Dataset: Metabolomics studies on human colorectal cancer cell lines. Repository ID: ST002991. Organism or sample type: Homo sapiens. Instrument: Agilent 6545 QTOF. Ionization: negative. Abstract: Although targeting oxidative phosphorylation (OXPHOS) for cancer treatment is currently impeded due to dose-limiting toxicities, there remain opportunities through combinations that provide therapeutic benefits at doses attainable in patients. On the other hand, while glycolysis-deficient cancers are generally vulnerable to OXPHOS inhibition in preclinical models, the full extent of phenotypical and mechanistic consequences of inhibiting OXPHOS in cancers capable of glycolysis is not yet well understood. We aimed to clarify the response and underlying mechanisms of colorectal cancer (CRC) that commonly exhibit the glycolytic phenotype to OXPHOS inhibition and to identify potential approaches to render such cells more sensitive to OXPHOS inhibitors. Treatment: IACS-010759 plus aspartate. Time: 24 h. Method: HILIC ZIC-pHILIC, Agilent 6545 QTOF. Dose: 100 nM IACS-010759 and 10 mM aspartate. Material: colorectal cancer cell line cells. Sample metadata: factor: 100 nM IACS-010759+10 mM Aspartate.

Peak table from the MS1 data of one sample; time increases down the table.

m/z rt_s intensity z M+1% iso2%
173.974 1181 8.4e3 - - -
87.021 1181 5.9e3 - - -
125.024 1181 4.9e3 - - -
101.025 1181 2.5e3 - - -
221.012 1182 5.8e3 1 18 -
117.019 1182 3.8e3 - - -
234.022 1182 2.7e3 - - -
170.997 1182 2.0e3 - - -
156.946 1183 7.5e3 - - -
205.052 1183 4.3e3 - - -
239.041 1183 2.6e3 - - -
99.021 1183 2.3e3 - - -
147.030 1183 2.3e3 - - -
90.023 1183 2.2e3 - - -
359.139 1183 4.3e3 - - -
611.142 1183 3.5e3 - - -
125.038 1183 2.5e3 - - -
310.875 1184 3.6e3 - - -
197.975 1184 2.2e3 - - -
159.030 1184 1.9e3 - - -
161.061 1185 8.9e3 - - -
156.959 1185 4.0e3 - - -
234.940 1185 2.9e3 - - -
331.000 1185 2.1e3 - - -
242.979 1187 2.8e3 - - -
146.041 1187 2.0e3 - - -
205.069 1187 2.3e3 - - -
162.049 1187 1.9e3 - - -
313.951 1189 2.1e3 - - -
241.964 1190 2.1e3 - - -
174.971 1191 5.1e3 - - -
120.053 1191 4.7e3 - - -
394.997 1192 2.5e3 - - -
337.927 1193 2.6e3 - - -
241.966 1193 2.0e3 - - -
156.960 1193 3.3e3 - - -
366.843 1194 2.2e3 - - -
336.919 1194 1.9e3 - - -
444.995 1195 2.2e3 - - -
244.924 1195 1.9e3 - - -
244.905 1195 3.5e3 - - -
416.087 1196 2.5e3 - - -
302.927 1196 2.4e3 - - -
352.097 1197 3.3e3 - - -
204.930 1198 3.2e3 - - -
292.911 1199 3.0e3 - - -
482.960 1200 6.0e3 1 17 -
257.928 1202 2.1e3 - - -
306.097 1202 2.0e3 - - -
326.850 1202 3.6e3 - - -
239.157 1203 1.9e3 - - -
560.900 1204 3.9e3 - - -
288.949 1204 1.9e3 - - -
204.913 1205 6.2e3 - - -
366.844 1205 2.1e3 - - -
331.001 1205 1.9e3 - - -
260.879 1206 4.1e3 - - -
326.872 1206 1.9e3 - - -
156.959 1206 2.6e3 - - -
382.817 1206 2.5e3 - - -
444.996 1206 2.1e3 - - -
120.053 1208 4.6e3 - - -
245.918 1209 1.9e3 - - -
588.073 1210 2.4e3 - - -
342.846 1210 2.1e3 - - -
222.886 1210 1.9e3 - - -
281.003 1212 2.0e3 - - -
603.986 1214 2.1e3 - - -
338.988 1216 8.1e3 - - -
156.959 1216 1.9e3 - - -
417.094 1217 2.4e3 - - -
233.942 1217 1.9e3 - - -
247.454 1217 1.9e3 - - -
339.010 1218 3.6e3 - - -
101.000 1218 2.0e3 - - -
342.824 1219 3.9e3 - - -
156.945 1219 3.9e3 - - -
78.978 1220 2.7e3 - - -
337.925 1220 2.7e3 - - -
180.989 1220 2.6e3 - - -
276.873 1220 2.5e3 - - -
220.904 1220 4.2e3 - - -
464.762 1220 2.5e3 - - -
71.015 1222 6.4e3 - - -
71.025 1223 3.5e3 - - -
174.972 1223 3.3e3 - - -
257.939 1223 1.9e3 - - -
417.076 1224 3.6e3 - - -
352.076 1227 4.4e3 - - -
581.957 1228 1.9e3 - - -
339.010 1229 2.5e3 - - -
360.797 1229 2.0e3 - - -
1047.902 1230 2.6e3 - - -
342.846 1231 2.6e3 - - -
276.873 1232 2.9e3 - - -
276.853 1233 4.9e3 - - -
358.820 1233 2.1e3 - - -
138.942 1234 8.2e3 - - -
480.735 1235 2.4e3 - - -
222.885 1235 2.1e3 - - -
